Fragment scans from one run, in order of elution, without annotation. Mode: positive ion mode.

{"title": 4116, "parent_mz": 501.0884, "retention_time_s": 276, "peaks": [[307.008, 1], [288.995, 9], [251.045, 90], [163.974, 1], [126.026, 100]]}

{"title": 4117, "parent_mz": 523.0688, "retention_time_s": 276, "peaks": [[523.063, 1], [398.039, 19], [291.031, 1], [273.030, 60], [251.045, 18], [148.008, 100], [126.025, 15]]}

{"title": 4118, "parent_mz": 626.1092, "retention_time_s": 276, "peaks": [[376.066, 17], [251.045, 100], [126.025, 6]]}

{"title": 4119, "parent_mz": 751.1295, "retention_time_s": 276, "peaks": [[626.096, 8], [501.082, 97], [376.063, 100], [251.045, 67], [126.026, 15]]}

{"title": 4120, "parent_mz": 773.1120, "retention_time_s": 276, "peaks": [[773.105, 6], [648.085, 5], [523.066, 100], [501.092, 4], [398.050, 19], [376.066, 4], [273.028, 2], [251.052, 2], [148.005, 1]]}

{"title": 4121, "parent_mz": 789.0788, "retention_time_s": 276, "peaks": [[773.089, 3], [722.351, 2], [664.056, 37], [662.001, 2], [648.088, 3], [601.550, 3], [539.531, 3], [539.035, 100], [523.069, 32], [476.526, 10], [414.015, 51], [398.056, 11], [288.987, 2], [266.730, 2], [242.060, 1], [200.203, 1], [163.986, 3], [66.915, 1]]}

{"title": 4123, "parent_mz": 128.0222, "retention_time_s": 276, "peaks": [[128.025, 3], [110.012, 5], [109.897, 1], [98.993, 1], [89.877, 1], [84.083, 1], [82.959, 3], [82.067, 1], [80.980, 3], [70.068, 1], [66.968, 9], [64.063, 1], [55.057, 1], [46.050, 1], [45.033, 5], [44.052, 100], [43.042, 1], [42.035, 3]]}

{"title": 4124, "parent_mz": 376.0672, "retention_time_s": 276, "peaks": [[126.025, 100], [108.014, 2]]}

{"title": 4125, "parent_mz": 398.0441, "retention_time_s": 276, "peaks": [[398.044, 2], [292.984, 2], [291.026, 2], [288.992, 10], [273.012, 38], [255.979, 1], [227.961, 1], [191.042, 1], [176.005, 1], [163.968, 1], [148.008, 100], [132.112, 2], [128.021, 2], [126.023, 19], [108.012, 1], [86.097, 5]]}

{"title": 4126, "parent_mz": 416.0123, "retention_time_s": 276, "peaks": [[414.027, 5], [309.004, 5], [292.984, 5], [290.993, 100], [289.992, 5], [288.992, 51], [273.955, 3], [273.007, 6], [166.088, 5], [165.976, 6], [163.976, 18], [148.011, 12], [130.056, 2], [126.022, 5], [120.081, 3], [86.099, 2], [71.085, 3], [66.019, 2]]}

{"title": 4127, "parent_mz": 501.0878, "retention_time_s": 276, "peaks": [[290.995, 1], [288.997, 1], [251.045, 92], [250.278, 1], [126.025, 100]]}

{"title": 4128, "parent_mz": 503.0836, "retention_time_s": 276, "peaks": [[253.040, 33], [252.055, 3], [251.045, 69], [196.892, 2], [166.052, 2], [150.996, 2], [148.090, 2], [140.146, 2], [139.171, 2], [128.021, 17], [127.026, 2], [126.025, 100], [118.892, 2], [118.070, 2], [108.020, 2], [102.100, 2], [76.924, 2], [52.959, 2]]}

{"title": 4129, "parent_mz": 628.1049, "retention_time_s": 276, "peaks": [[503.085, 2], [378.072, 21], [377.069, 2], [376.063, 19], [269.095, 1], [253.042, 66], [252.046, 10], [251.043, 100], [250.284, 2], [203.199, 1], [157.990, 1], [132.860, 1], [129.012, 1], [128.022, 5], [127.024, 1], [126.026, 17], [90.041, 1], [45.920, 1]]}

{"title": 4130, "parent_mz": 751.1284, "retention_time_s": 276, "peaks": [[626.110, 9], [501.086, 100], [378.063, 2], [376.063, 95], [374.906, 3], [253.033, 4], [252.053, 2], [251.048, 47], [126.025, 4]]}

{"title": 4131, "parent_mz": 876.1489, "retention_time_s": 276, "peaks": [[751.115, 10], [688.616, 1], [626.103, 100], [624.181, 1], [501.082, 49], [376.060, 19], [251.043, 10], [126.025, 1]]}

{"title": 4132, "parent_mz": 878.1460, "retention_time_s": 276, "peaks": [[753.362, 6], [753.131, 17], [751.138, 6], [628.106, 100], [627.127, 8], [626.093, 54], [503.095, 32], [502.083, 8], [501.086, 63], [481.993, 6], [378.074, 6], [377.058, 6], [376.052, 6], [251.048, 8], [197.123, 3], [177.118, 3], [176.133, 3], [171.146, 3]]}

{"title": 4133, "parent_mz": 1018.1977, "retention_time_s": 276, "peaks": [[1001.157, 23], [938.656, 3], [876.625, 3], [876.155, 100], [813.628, 13], [789.063, 3], [762.322, 2], [751.631, 2], [751.130, 71], [688.616, 2], [628.095, 3], [626.110, 11], [503.088, 2], [501.095, 2], [376.063, 2], [296.093, 2], [230.785, 1], [196.096, 1]]}

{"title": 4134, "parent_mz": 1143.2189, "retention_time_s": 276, "peaks": [[1143.210, 3], [1126.205, 22], [1063.687, 2], [1018.198, 6], [1002.163, 2], [1001.175, 100], [938.686, 4], [879.690, 2], [876.151, 47], [752.117, 2], [751.138, 16], [626.093, 4], [446.653, 2]]}

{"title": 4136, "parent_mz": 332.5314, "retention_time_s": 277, "peaks": [[307.006, 4], [290.995, 4], [290.004, 4], [288.995, 82], [273.021, 6], [271.968, 4], [249.112, 4], [191.042, 6], [165.967, 4], [164.978, 4], [163.978, 9], [148.001, 4], [126.025, 100], [108.021, 4], [75.921, 2], [73.964, 2], [55.966, 2], [44.053, 4]]}

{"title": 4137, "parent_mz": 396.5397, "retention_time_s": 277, "peaks": [[326.062, 10], [290.991, 15], [289.992, 10], [288.995, 48], [242.844, 10], [211.813, 5], [205.131, 5], [182.914, 5], [166.806, 5], [163.969, 10], [128.027, 20], [127.032, 10], [126.023, 100], [108.010, 10], [104.099, 5], [100.091, 5], [86.100, 5], [59.919, 5]]}

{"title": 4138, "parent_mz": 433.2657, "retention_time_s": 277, "peaks": [[391.255, 6], [307.972, 6], [288.990, 9], [287.146, 6], [260.208, 22], [242.196, 9], [231.831, 6], [182.828, 6], [182.084, 6], [147.115, 50], [146.069, 9], [130.093, 19], [129.109, 15], [126.027, 6], [86.099, 100], [85.108, 3], [84.087, 9], [69.074, 6]]}

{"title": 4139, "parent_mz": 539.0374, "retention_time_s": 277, "peaks": [[433.259, 3], [415.011, 6], [414.013, 100], [351.998, 2], [307.011, 2], [291.355, 2], [288.995, 61], [283.058, 2], [183.015, 1], [169.011, 1], [163.985, 32], [147.119, 2], [130.090, 1], [126.023, 1], [65.071, 1], [61.086, 1], [57.971, 1], [42.987, 1]]}

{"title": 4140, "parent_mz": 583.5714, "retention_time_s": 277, "peaks": [[549.877, 14], [524.073, 14], [523.076, 14], [464.276, 14], [458.980, 14], [451.947, 14], [416.008, 21], [415.017, 21], [414.016, 69], [396.037, 71], [395.039, 35], [289.002, 21], [271.016, 100], [270.025, 44], [253.036, 14], [251.050, 14], [163.985, 14], [126.028, 14]]}

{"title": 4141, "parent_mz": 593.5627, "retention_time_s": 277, "peaks": [[583.333, 16], [539.026, 39], [414.013, 96], [406.033, 100], [399.058, 16], [398.028, 39], [396.042, 16], [395.042, 24], [295.259, 16], [273.026, 32], [260.265, 8], [251.046, 8], [221.922, 8], [213.136, 16], [196.232, 8], [167.044, 8], [148.011, 81], [67.060, 8]]}

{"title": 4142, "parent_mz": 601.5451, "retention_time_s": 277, "peaks": [[539.336, 6], [539.045, 6], [435.989, 6], [415.028, 6], [414.018, 100], [399.850, 6], [396.445, 3], [311.983, 3], [297.010, 3], [289.000, 12], [281.811, 3], [244.186, 3], [235.088, 3], [215.199, 3], [182.096, 3], [173.081, 3], [163.987, 3], [156.904, 3]]}

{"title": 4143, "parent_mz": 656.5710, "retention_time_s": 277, "peaks": [[469.542, 25], [414.018, 50], [407.031, 77], [406.033, 100], [400.024, 25], [398.047, 25], [288.997, 25], [220.848, 12], [193.113, 12], [182.086, 12], [169.985, 12], [163.978, 25], [161.105, 12], [157.002, 12], [153.173, 12], [148.006, 25], [146.038, 12], [86.099, 25]]}

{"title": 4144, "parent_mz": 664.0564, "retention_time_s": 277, "peaks": [[542.104, 2], [539.032, 3], [524.086, 3], [476.526, 2], [465.528, 2], [428.067, 3], [414.016, 100], [288.995, 3], [232.096, 2], [163.981, 3], [136.067, 2]]}

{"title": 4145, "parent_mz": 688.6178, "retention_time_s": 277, "peaks": [[508.015, 31], [495.145, 10], [488.507, 10], [463.976, 10], [455.107, 10], [438.985, 10], [438.002, 21], [435.969, 10], [417.118, 10], [414.010, 100], [396.034, 10], [312.957, 10], [298.082, 10], [187.883, 10], [163.952, 10], [126.015, 10], [116.890, 10], [81.878, 10]]}

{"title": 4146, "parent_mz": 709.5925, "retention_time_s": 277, "peaks": [[584.990, 50], [471.917, 25], [459.980, 25], [458.537, 25], [438.988, 25], [397.030, 50], [396.051, 100], [395.036, 50], [391.310, 25], [343.770, 25], [302.675, 25], [291.898, 25], [288.734, 25], [272.986, 25], [251.039, 25], [233.866, 25], [215.880, 25], [47.061, 50]]}

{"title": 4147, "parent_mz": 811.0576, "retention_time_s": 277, "peaks": [[811.053, 12], [686.026, 76], [623.515, 8], [561.012, 100], [545.030, 8], [539.036, 8], [498.507, 8], [435.992, 41], [366.217, 4], [336.052, 4], [318.902, 4], [291.300, 4], [243.731, 4], [209.980, 8], [182.151, 4], [173.992, 4], [173.199, 4], [115.011, 4]]}

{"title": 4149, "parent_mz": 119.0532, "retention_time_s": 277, "peaks": [[119.051, 6], [91.057, 100], [90.054, 6], [89.045, 6], [75.029, 6], [73.088, 21], [72.085, 4], [65.039, 91], [63.030, 4], [60.078, 4], [59.072, 6], [58.066, 9], [57.060, 4], [56.062, 17], [55.057, 6], [43.963, 2], [43.019, 4], [41.041, 2]]}

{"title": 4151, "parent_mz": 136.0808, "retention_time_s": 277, "peaks": [[119.039, 5], [118.072, 1], [117.060, 2], [107.051, 21], [94.045, 1], [91.056, 100], [79.056, 1], [77.042, 4], [65.041, 16]]}

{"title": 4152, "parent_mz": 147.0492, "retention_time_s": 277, "peaks": [[147.045, 2], [119.051, 36], [118.040, 2], [117.059, 2], [107.052, 5], [105.046, 2], [103.059, 4], [102.928, 2], [91.057, 100], [90.049, 2], [84.084, 32], [77.040, 5], [75.025, 2], [67.056, 4], [65.039, 45], [64.932, 2], [56.048, 5], [55.018, 2]]}

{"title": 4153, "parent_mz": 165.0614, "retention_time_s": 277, "peaks": [[124.028, 2], [123.047, 25], [119.051, 30], [111.005, 19], [109.065, 6], [105.046, 5], [103.057, 7], [101.011, 3], [95.052, 100], [94.045, 3], [91.058, 48], [83.000, 33], [77.040, 66], [67.059, 2], [65.041, 7], [55.018, 2], [53.038, 7], [51.025, 2]]}

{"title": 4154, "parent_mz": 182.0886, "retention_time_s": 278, "peaks": [[147.050, 2], [136.080, 32], [123.048, 41], [119.053, 50], [118.069, 2], [109.068, 1], [107.052, 4], [103.057, 1], [95.052, 32], [91.057, 100], [77.041, 7], [65.041, 2]]}

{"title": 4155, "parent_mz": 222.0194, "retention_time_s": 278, "peaks": [[163.972, 1], [147.049, 4], [136.080, 47], [123.048, 49], [121.072, 1], [119.053, 56], [118.069, 3], [109.068, 4], [107.051, 6], [103.058, 2], [98.977, 45], [95.052, 38], [93.073, 1], [91.057, 100], [77.041, 6], [65.042, 1], [54.986, 1], [53.039, 2]]}

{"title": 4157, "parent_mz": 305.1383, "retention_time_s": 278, "peaks": [[305.135, 13], [288.111, 13], [270.096, 63], [261.141, 12], [244.118, 25], [243.135, 31], [232.115, 29], [226.104, 33], [214.106, 26], [200.090, 13], [199.093, 22], [156.083, 20], [152.074, 12], [150.060, 100], [124.078, 26], [112.090, 68], [110.074, 62], [95.063, 17]]}

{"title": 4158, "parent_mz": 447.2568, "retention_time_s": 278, "peaks": [[447.259, 60], [305.138, 29], [288.114, 33], [270.099, 100], [244.118, 45], [243.133, 41], [242.102, 35], [232.117, 58], [226.106, 58], [214.106, 62], [199.093, 27], [156.085, 36], [152.074, 37], [150.062, 93], [124.076, 34], [112.089, 61], [110.076, 83], [95.062, 44]]}

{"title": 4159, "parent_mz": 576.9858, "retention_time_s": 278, "peaks": [[451.962, 100], [447.262, 11], [313.026, 4], [307.987, 4], [268.130, 4], [246.160, 4], [221.188, 4], [204.068, 4], [201.945, 4], [193.791, 4], [182.084, 4], [175.124, 4], [169.990, 4], [142.099, 4], [129.853, 4], [128.100, 4], [104.022, 4], [57.952, 4]]}

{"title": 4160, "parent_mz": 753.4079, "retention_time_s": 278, "peaks": [[753.405, 100], [572.084, 3], [451.968, 3], [417.489, 1], [411.272, 1], [405.750, 1], [403.703, 1], [393.867, 1], [387.190, 2], [353.241, 1], [328.184, 1], [290.016, 1], [274.740, 1], [239.968, 1], [210.188, 1], [209.838, 1], [182.082, 1], [169.994, 2]]}

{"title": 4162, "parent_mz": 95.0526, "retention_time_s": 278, "peaks": [[95.056, 6], [81.036, 3], [77.041, 100], [67.055, 3], [66.050, 3], [65.043, 6], [55.985, 3], [55.022, 9], [54.038, 3], [53.045, 6], [51.994, 3], [51.026, 40], [50.021, 3], [48.986, 3], [48.043, 3], [44.928, 3], [41.043, 6], [40.915, 3]]}

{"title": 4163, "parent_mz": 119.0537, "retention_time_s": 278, "peaks": [[119.051, 4], [91.057, 44], [75.025, 3], [73.085, 88], [72.083, 25], [65.040, 69], [63.024, 3], [60.055, 4], [59.049, 5], [58.062, 20], [57.057, 18], [56.059, 100], [55.056, 33], [54.043, 4], [44.050, 3], [42.033, 3], [41.041, 3], [40.029, 3]]}

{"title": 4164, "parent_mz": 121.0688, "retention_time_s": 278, "peaks": [[103.057, 19], [93.070, 13], [91.056, 52], [89.107, 13], [81.044, 13], [78.044, 13], [77.041, 100], [73.086, 32], [72.085, 13], [65.040, 19], [59.063, 13], [58.063, 19], [57.056, 19], [56.058, 34], [55.055, 13], [53.043, 13], [51.023, 32], [41.042, 13]]}

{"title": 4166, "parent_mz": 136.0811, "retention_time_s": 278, "peaks": [[119.050, 3], [117.057, 1], [107.052, 19], [94.043, 1], [91.056, 100], [79.055, 2], [77.040, 6], [65.040, 19], [42.034, 1]]}

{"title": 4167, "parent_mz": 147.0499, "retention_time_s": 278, "peaks": [[119.053, 28], [107.052, 2], [103.059, 4], [101.039, 1], [93.038, 1], [91.057, 100], [90.049, 2], [84.083, 30], [77.042, 3], [75.023, 1], [74.027, 1], [72.082, 1], [67.056, 1], [65.040, 36], [64.926, 1], [63.025, 2], [56.051, 6], [41.041, 1]]}

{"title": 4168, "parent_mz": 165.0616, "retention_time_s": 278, "peaks": [[123.048, 25], [119.051, 38], [111.007, 11], [109.068, 4], [105.046, 3], [103.055, 4], [101.008, 3], [95.051, 100], [94.041, 3], [91.057, 44], [83.000, 26], [81.073, 3], [79.055, 2], [77.040, 58], [67.056, 4], [65.039, 11], [53.039, 5], [51.025, 2]]}

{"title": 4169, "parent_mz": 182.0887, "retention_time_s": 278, "peaks": [[147.049, 2], [136.080, 32], [123.048, 35], [119.053, 50], [118.069, 2], [109.067, 1], [107.052, 3], [103.057, 1], [95.052, 30], [91.057, 100], [77.041, 6], [65.039, 1]]}

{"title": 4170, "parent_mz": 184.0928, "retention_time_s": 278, "peaks": [[138.086, 6], [136.080, 47], [125.052, 9], [124.050, 4], [123.047, 44], [121.055, 7], [119.051, 56], [111.007, 4], [109.065, 3], [107.051, 6], [97.055, 4], [95.052, 31], [93.062, 9], [92.059, 5], [91.056, 100], [83.000, 8], [77.040, 8], [65.038, 4]]}

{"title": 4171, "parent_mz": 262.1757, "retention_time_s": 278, "peaks": [[262.177, 3], [159.071, 3], [144.103, 4], [136.078, 3], [121.059, 2], [103.045, 12], [101.060, 7], [92.066, 1], [91.060, 3], [86.079, 1], [85.031, 100], [83.055, 2], [73.067, 1], [60.082, 10], [59.074, 2], [58.066, 1], [57.035, 3], [55.056, 5]]}

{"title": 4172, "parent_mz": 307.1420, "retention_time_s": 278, "peaks": [[272.102, 8], [228.112, 5], [205.059, 4], [201.099, 4], [182.084, 22], [165.063, 66], [152.062, 5], [151.060, 5], [150.060, 5], [147.049, 19], [136.080, 100], [123.047, 28], [119.053, 11], [112.092, 4], [111.070, 4], [110.074, 8], [91.057, 7], [85.034, 4]]}

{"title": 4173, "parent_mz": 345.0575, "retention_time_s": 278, "peaks": [[345.059, 5], [300.033, 15], [285.087, 3], [257.087, 2], [239.078, 4], [220.042, 2], [216.060, 2], [181.989, 6], [168.010, 2], [165.057, 4], [163.974, 100], [156.081, 2], [147.042, 2], [140.005, 2], [136.083, 3], [123.048, 2], [98.977, 2], [56.967, 3]]}

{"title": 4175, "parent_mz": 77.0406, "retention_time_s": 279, "peaks": [[68.510, 100], [64.534, 86], [63.741, 86], [63.488, 86], [63.098, 86], [62.573, 86], [61.979, 86], [61.699, 86], [60.595, 100], [59.389, 86], [58.954, 86], [50.016, 100], [49.166, 100], [49.033, 86], [47.002, 86], [46.058, 86], [43.944, 86], [41.395, 100]]}

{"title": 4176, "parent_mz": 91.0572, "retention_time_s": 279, "peaks": [[91.056, 33], [89.046, 1], [76.945, 1], [65.039, 100], [63.028, 7], [62.016, 4], [61.009, 1], [54.007, 1], [53.001, 1], [51.994, 1], [51.023, 10], [50.018, 1], [49.045, 1], [48.921, 1], [48.043, 1], [44.917, 1], [43.070, 1], [41.040, 13]]}

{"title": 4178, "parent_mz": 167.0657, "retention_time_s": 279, "peaks": [[121.089, 100], [120.087, 15], [113.004, 8], [104.059, 62], [103.055, 10], [97.056, 6], [95.052, 6], [94.073, 8], [93.073, 4], [91.060, 4], [84.996, 33], [84.046, 8], [80.059, 8], [79.053, 6], [78.044, 6], [77.042, 4], [56.052, 4], [42.033, 4]]}

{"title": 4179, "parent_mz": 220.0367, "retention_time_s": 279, "peaks": [[206.014, 80], [203.095, 40], [185.078, 40], [157.080, 60], [145.077, 40], [133.001, 40], [121.095, 40], [104.060, 60], [102.971, 40], [87.038, 60], [85.030, 40], [72.047, 20], [60.949, 20], [60.066, 20], [57.073, 20], [56.966, 100], [56.052, 20], [41.038, 20]]}

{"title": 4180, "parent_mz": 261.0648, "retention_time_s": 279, "peaks": [[226.110, 53], [206.020, 100], [202.025, 70], [192.040, 53], [152.072, 35], [150.063, 35], [147.989, 53], [147.018, 53], [132.999, 70], [112.093, 35], [110.071, 70], [102.970, 70], [102.012, 35], [99.981, 35], [98.977, 88], [95.062, 35], [86.101, 35], [56.966, 70]]}

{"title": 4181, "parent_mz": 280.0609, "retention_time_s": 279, "peaks": [[220.034, 63], [206.020, 45], [202.025, 30], [192.034, 20], [176.040, 39], [172.015, 16], [163.013, 12], [151.013, 12], [150.031, 44], [149.025, 50], [147.986, 63], [147.011, 20], [132.997, 35], [98.977, 100], [83.977, 12], [72.960, 12], [57.069, 12], [56.967, 31]]}

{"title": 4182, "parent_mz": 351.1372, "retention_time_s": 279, "peaks": [[238.038, 20], [225.998, 20], [222.027, 20], [220.040, 100], [207.009, 20], [206.014, 50], [191.031, 20], [170.054, 30], [163.976, 30], [163.013, 20], [150.029, 20], [149.003, 10], [147.986, 50], [147.013, 20], [136.080, 10], [132.994, 10], [98.975, 20], [56.967, 20]]}

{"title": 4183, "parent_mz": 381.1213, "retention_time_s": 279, "peaks": [[321.142, 53], [308.108, 100], [264.081, 42], [263.075, 93], [247.056, 32], [203.063, 21], [200.080, 21], [123.000, 11], [120.083, 11], [119.061, 11], [111.007, 11], [101.017, 11], [100.025, 11], [96.007, 21], [67.979, 11], [64.073, 11], [50.934, 11], [44.906, 11]]}

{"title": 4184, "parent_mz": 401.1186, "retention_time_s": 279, "peaks": [[401.118, 14], [383.103, 5], [284.096, 10], [282.190, 5], [272.160, 7], [238.045, 10], [220.034, 100], [202.023, 7], [176.044, 5], [172.014, 7], [169.103, 23], [147.988, 13], [141.108, 17], [120.069, 5], [86.100, 8], [72.082, 3], [70.069, 8], [56.963, 3]]}

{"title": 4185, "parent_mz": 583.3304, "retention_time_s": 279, "peaks": [[583.326, 100], [521.323, 4], [513.678, 4], [482.277, 4], [464.264, 6], [436.280, 4], [421.896, 4], [402.123, 8], [401.121, 8], [220.038, 8], [184.056, 2], [182.099, 2], [169.094, 2], [161.843, 2], [147.989, 4], [144.994, 2], [136.884, 2], [67.072, 4]]}

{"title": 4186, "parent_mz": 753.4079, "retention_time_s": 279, "peaks": [[753.405, 100], [583.322, 21], [572.087, 5], [512.062, 5], [401.121, 2], [399.389, 2], [393.047, 2], [341.408, 2], [332.734, 2], [316.105, 2], [303.027, 2], [273.948, 2], [261.279, 2], [253.089, 2], [193.871, 2], [191.001, 2], [182.082, 2], [141.183, 2]]}

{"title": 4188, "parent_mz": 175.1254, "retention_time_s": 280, "peaks": [[130.104, 3], [116.077, 6], [112.093, 3], [88.026, 3], [84.082, 5], [82.038, 2], [74.063, 2], [73.012, 2], [72.087, 3], [71.054, 3], [70.068, 100], [68.884, 2], [68.049, 2], [60.057, 20], [58.970, 2], [56.909, 2], [56.045, 2], [43.031, 3]]}

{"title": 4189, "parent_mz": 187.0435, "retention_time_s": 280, "peaks": [[113.004, 100], [94.992, 47], [70.063, 1], [57.034, 5], [45.034, 1]]}

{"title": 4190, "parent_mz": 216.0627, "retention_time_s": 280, "peaks": [[156.041, 3], [139.011, 3], [126.167, 3], [126.025, 4], [113.006, 9], [108.018, 4], [98.978, 100], [94.988, 6], [83.980, 1], [79.058, 1], [72.959, 3], [72.084, 3], [71.953, 4], [70.063, 1], [66.987, 1], [65.968, 1], [56.965, 17], [54.986, 7]]}

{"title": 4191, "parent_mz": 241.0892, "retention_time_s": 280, "peaks": [[196.061, 2], [154.077, 2], [152.036, 1], [151.050, 3], [139.064, 1], [123.055, 5], [116.986, 2], [113.025, 2], [111.005, 2], [100.026, 1], [98.979, 100], [84.048, 1], [83.000, 3], [72.083, 3], [71.953, 2], [70.067, 1], [56.966, 2], [54.986, 2]]}

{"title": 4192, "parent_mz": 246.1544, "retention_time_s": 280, "peaks": [[181.993, 2], [163.972, 20], [154.075, 2], [143.123, 12], [132.106, 24], [123.056, 2], [120.928, 2], [115.050, 5], [98.979, 7], [87.057, 21], [86.098, 100], [85.033, 2], [59.059, 1], [56.966, 1], [50.028, 1], [45.965, 1], [44.051, 1], [43.005, 1]]}

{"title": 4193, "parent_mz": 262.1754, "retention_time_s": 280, "peaks": [[203.103, 2], [159.070, 2], [153.067, 2], [144.104, 6], [136.078, 3], [132.101, 2], [103.041, 12], [101.062, 7], [87.059, 2], [86.098, 4], [85.032, 100], [83.053, 2], [60.083, 5], [58.064, 2], [57.036, 4], [55.055, 3], [45.034, 2]]}

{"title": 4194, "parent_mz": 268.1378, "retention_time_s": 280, "peaks": [[222.132, 5], [155.049, 100], [154.065, 5], [140.138, 5], [136.067, 24], [131.920, 3], [124.018, 8], [121.992, 3], [118.086, 5], [111.988, 3], [103.044, 3], [101.065, 3], [98.976, 3], [96.998, 3], [85.032, 10], [73.030, 3], [72.078, 3], [40.951, 3]]}

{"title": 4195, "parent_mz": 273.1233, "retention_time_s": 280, "peaks": [[227.117, 11], [156.034, 100], [155.043, 16], [139.012, 16], [138.026, 11], [126.028, 11], [110.032, 26], [96.998, 11], [94.003, 11], [84.963, 11], [83.982, 5], [72.964, 11], [72.081, 16], [69.000, 5], [67.052, 5], [62.993, 5], [56.966, 26], [42.965, 5]]}

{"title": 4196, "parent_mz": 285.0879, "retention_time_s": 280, "peaks": [[257.085, 3], [239.076, 17], [191.060, 3], [186.014, 3], [174.044, 3], [168.003, 66], [158.017, 3], [156.039, 35], [150.950, 3], [140.007, 100], [126.027, 5], [124.014, 2], [121.995, 54], [112.050, 2], [110.024, 2], [96.015, 2], [72.963, 4], [56.965, 11]]}

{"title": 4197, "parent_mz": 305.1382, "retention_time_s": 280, "peaks": [[305.135, 14], [288.107, 13], [270.096, 58], [261.146, 13], [244.116, 26], [243.135, 29], [242.102, 12], [232.115, 28], [226.104, 32], [214.106, 25], [199.094, 21], [156.081, 20], [152.074, 10], [150.060, 100], [124.079, 25], [112.090, 54], [110.073, 54], [95.062, 18]]}

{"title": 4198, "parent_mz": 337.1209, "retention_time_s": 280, "peaks": [[270.103, 29], [261.143, 10], [244.120, 10], [243.137, 12], [241.117, 10], [232.115, 17], [226.106, 15], [220.038, 100], [214.104, 12], [206.020, 10], [199.094, 18], [192.038, 15], [150.058, 42], [147.989, 25], [130.051, 14], [124.079, 10], [112.089, 30], [110.073, 15]]}

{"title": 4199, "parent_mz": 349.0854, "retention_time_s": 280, "peaks": [[349.086, 5], [331.065, 4], [303.072, 4], [238.043, 7], [220.036, 100], [206.020, 9], [202.023, 9], [192.038, 7], [176.040, 5], [174.029, 5], [172.017, 3], [168.003, 9], [147.988, 24], [147.018, 4], [140.002, 5], [133.002, 3], [121.995, 3], [56.968, 4]]}

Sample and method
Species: Homo sapiens
Mass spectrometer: ABI Sciex 6600 TripleTOF
Preparation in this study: Cells extracted with acetonitrile:methanol:water 2:2:1 with labeled internal standards, homogenized, sonicated, dried, reconstituted in 50% acetonitrile; HILIC (BEH Amide) UPLC with TripleTOF 6600 IDA, positive mode.
Study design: Untargeted metabolomics of MCF-7 breast cancer cells comparing control cells with YEATS4 knockdown cells. The study tests how this histone crotonylation reader affects fatty acid metabolism. Pooled QC samples were also run.
This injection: material: breast cancer cells; strain: MCF-7; genotype: YEATS7 knockdown; chromatography: Reversed phase; ACQUITY UPLC BEH Amide (100 x 2.1mm,1.7um)
Data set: Untargeted metabolomic profile in control and YEATS4 knockdown MCF-7 cells
